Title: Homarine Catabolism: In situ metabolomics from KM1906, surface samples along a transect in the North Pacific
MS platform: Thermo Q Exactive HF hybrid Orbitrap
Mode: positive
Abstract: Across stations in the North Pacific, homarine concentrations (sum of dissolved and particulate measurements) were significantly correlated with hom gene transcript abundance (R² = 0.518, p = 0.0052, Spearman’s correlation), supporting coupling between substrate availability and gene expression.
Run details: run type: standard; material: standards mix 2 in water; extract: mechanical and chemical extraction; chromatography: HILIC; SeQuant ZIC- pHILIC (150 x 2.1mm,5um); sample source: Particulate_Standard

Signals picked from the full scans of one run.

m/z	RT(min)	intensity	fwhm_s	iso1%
148.112	4.74	3.9e4	13	-
120.081	4.74	3.9e4	30	-
105.070	4.74	2.5e4	27	-
200.237	4.74	2.4e4	24	-
147.055	4.74	2.4e4	20	-
681.484	4.74	2.3e4	17	-
220.169	4.74	2.2e4	5	-
127.073	4.76	1.0e5	23	-
97.040	4.76	1.0e5	14	-
69.045	4.76	9.1e4	40	-
84.056	4.76	5.2e4	16	-
159.022	4.76	5.0e4	12	-
84.081	4.76	4.3e4	19	-
70.041	4.76	4.1e4	14	-
97.051	4.76	3.7e4	10	-
170.027	4.76	3.4e4	30	-
117.103	4.76	3.2e4	23	-
219.048	4.76	2.8e4	52	-
73.040	4.76	2.6e4	17	-
210.058	4.78	8.1e4	35	-
137.059	4.78	7.6e4	12	-
226.053	4.78	4.7e4	12	-
227.314	4.78	3.7e4	43	-
111.067	4.78	3.3e4	10	-
106.065	4.78	3.1e4	18	-
122.060	4.78	3.1e4	52	-
115.076	4.78	2.7e4	56	-
167.107	4.78	2.6e4	39	-
171.102	4.78	2.5e4	23	-
399.250	4.78	2.2e4	7	-
239.128	4.78	2.1e4	6	-
212.074	4.79	1.2e5	26	-
91.042	4.79	6.4e4	29	-
258.206	4.79	4.5e4	177	-
273.127	4.79	3.7e4	74	-
246.242	4.79	3.2e4	47	-
264.160	4.79	3.2e4	7	-
260.151	4.79	2.9e4	19	-
186.185	4.79	2.8e4	53	-
113.071	4.79	2.4e4	13	-
213.160	4.79	2.1e4	5	-
324.217	4.81	3.9e4	97	-
144.081	4.81	3.4e4	21	-
218.211	4.81	3.1e4	65	-
203.184	4.81	2.9e4	54	-
416.373	4.81	2.4e4	6	-
199.054	4.81	2.4e4	28	-
101.108	4.81	2.3e4	14	-
128.071	4.81	2.2e4	13	-
288.253	4.81	2.1e4	18	-
216.095	4.82	4.3e4	15	-
112.051	4.82	3.9e4	39	-
128.954	4.82	3.6e4	34	-
399.394	4.82	3.2e4	28	-
536.166	4.82	2.3e4	9	-
216.196	4.82	2.2e4	15	-
288.290	4.84	5.0e4	133	-
128.144	4.84	3.2e4	6	-
73.085	4.84	2.9e4	16	-
300.202	4.84	2.1e4	9	-
160.133	4.85	2.6e4	23	-
380.337	4.87	2.5e4	27	-
350.326	4.87	2.3e4	35	-
262.144	4.88	3.4e4	43	-
211.058	4.88	3.2e4	39	-
215.164	4.88	2.5e4	13	-
155.107	4.90	3.0e4	38	-
141.091	4.90	2.1e4	15	-
130.086	4.91	1.4e5	16	-
262.238	4.91	2.2e4	22	-
482.405	4.93	2.5e4	27	-
708.512	4.94	6.9e4	59	-
174.113	4.94	5.9e4	36	-
208.935	4.94	3.8e4	37	-
151.012	4.94	3.3e4	35	-
166.086	4.94	3.3e4	34	-
104.107	4.94	2.3e4	21	-
286.238	4.94	2.2e4	5	-
88.022	4.94	2.1e4	36	-
181.122	4.94	2.1e4	17	-
428.276	4.94	2.1e4	22	-
93.022	4.96	1.1e5	99	-
369.135	4.96	4.9e4	28	-
139.112	4.96	2.6e4	10	-
142.004	4.96	2.5e4	31	-
109.076	4.97	3.0e4	50	-
125.096	4.97	2.5e4	37	-
167.987	4.97	2.5e4	9	-
227.314	4.97	2.4e4	19	-
400.888	5.00	4.5e4	32	-
188.948	5.02	2.1e4	18	-
211.108	5.04	2.4e4	18	-
123.117	5.04	2.3e4	18	-
312.041	5.05	5.1e4	59	-
137.059	5.05	2.8e4	6	-
139.050	5.05	2.5e4	49	-
153.091	5.05	2.4e4	39	-
216.095	5.07	3.0e4	17	-
91.051	5.07	2.7e4	61	-
286.117	5.08	2.6e4	29	-
369.429	5.08	2.5e4	24	-
170.154	5.10	2.8e4	31	-
154.123	5.10	2.2e4	28	-
183.010	5.16	2.5e4	9	-
399.109	5.19	2.8e4	38	-
318.300	5.19	2.4e4	20	-
147.984	5.19	2.1e4	19	-
73.077	5.20	1.6e5	4	-
101.071	5.20	1.4e5	4	-
97.077	5.20	1.3e5	6	-
110.072	5.20	9.3e4	4	-
186.076	5.20	8.6e4	6	-
146.081	5.20	8.5e4	4	-
206.139	5.20	7.2e4	4	-
125.082	5.20	5.4e4	11	-
354.099	5.20	4.6e4	168	-
114.067	5.20	3.9e4	11	-
144.077	5.20	3.9e4	5	-
115.087	5.20	3.6e4	5	-
117.066	5.20	3.2e4	19	-
184.108	5.20	2.9e4	41	-
137.998	5.20	2.4e4	21	-
264.160	5.20	2.3e4	27	-
197.129	5.20	2.3e4	13	-
415.212	5.20	2.3e4	8	-
322.295	5.20	2.1e4	18	-
126.075	5.22	8.0e4	6	-
163.062	5.22	5.4e4	30	-
153.077	5.22	2.3e4	19	-
447.347	5.22	2.2e4	39	-
182.190	5.22	2.1e4	27	-
60.058	5.23	3.1e4	6	-
182.118	5.25	2.5e4	9	-
183.010	5.25	2.4e4	10	-
316.088	5.26	1.1e5	34	-
258.243	5.26	2.5e4	10	-
160.133	5.26	2.2e4	14	-
181.159	5.26	2.1e4	10	-
424.363	5.28	2.8e4	12	-
453.369	5.28	2.7e4	16	-
158.137	5.28	2.2e4	40	-
469.939	5.28	2.1e4	7	-
271.016	5.30	3.0e4	17	-
73.085	5.30	2.6e4	28	-
61.049	5.30	2.5e4	29	-
302.305	5.30	2.5e4	47	-
160.023	5.31	2.6e4	49	-
460.270	5.31	2.2e4	6	-
215.164	5.31	2.2e4	14	-
300.290	5.33	2.1e4	6	-
318.155	5.34	3.5e4	29	-
158.165	5.34	3.0e4	27	-
172.153	5.34	2.6e4	6	-
82.066	5.36	1.1e5	34	-
437.374	5.36	3.4e4	111	-
243.055	5.36	2.8e4	14	-
148.112	5.36	2.3e4	12	-
400.992	5.36	2.3e4	11	-
367.179	5.36	2.2e4	8	-
221.059	5.37	4.9e4	19	-
294.952	5.37	3.6e4	46	-
313.996	5.37	2.7e4	43	-
81.071	5.37	2.6e4	20	-
356.280	5.37	2.3e4	33	-
161.038	5.37	2.2e4	29	-
166.086	5.39	3.2e4	9	-
100.040	5.39	2.5e4	24	-
304.248	5.39	2.3e4	9	-
88.051	5.40	2.4e4	52	-
154.123	5.40	2.4e4	8	-
98.060	5.42	4.2e4	39	-
125.991	5.42	2.7e4	6	-
337.329	5.42	2.5e4	16	-
394.353	5.42	2.3e4	7	-
127.073	5.43	1.1e5	18	-
147.003	5.43	8.2e4	87	-
149.014	5.43	6.3e4	116	-
108.081	5.43	3.3e4	36	-
213.087	5.43	2.6e4	6	-
170.154	5.43	2.3e4	10	-
260.151	5.43	2.1e4	8	-
216.095	5.45	4.2e4	16	-
126.434	5.45	4.0e4	11	-
89.060	5.45	3.6e4	110	-
336.074	5.45	3.4e4	24	-
155.118	5.45	3.0e4	8	-
334.310	5.45	2.9e4	42	-
264.160	5.45	2.8e4	4	-
536.166	5.45	2.7e4	7	-
131.163	5.45	2.7e4	38	-
342.107	5.45	2.2e4	10	-
210.029	5.45	2.1e4	7	-
103.059	5.46	9.0e4	20	-
330.264	5.46	3.1e4	12	-
147.081	5.46	3.0e4	13	-
235.081	5.46	2.8e4	11	-
80.050	5.48	1.3e5	92	-
134.118	5.48	4.3e4	38	-
158.081	5.48	3.9e4	90	-
104.107	5.48	3.0e4	15	-
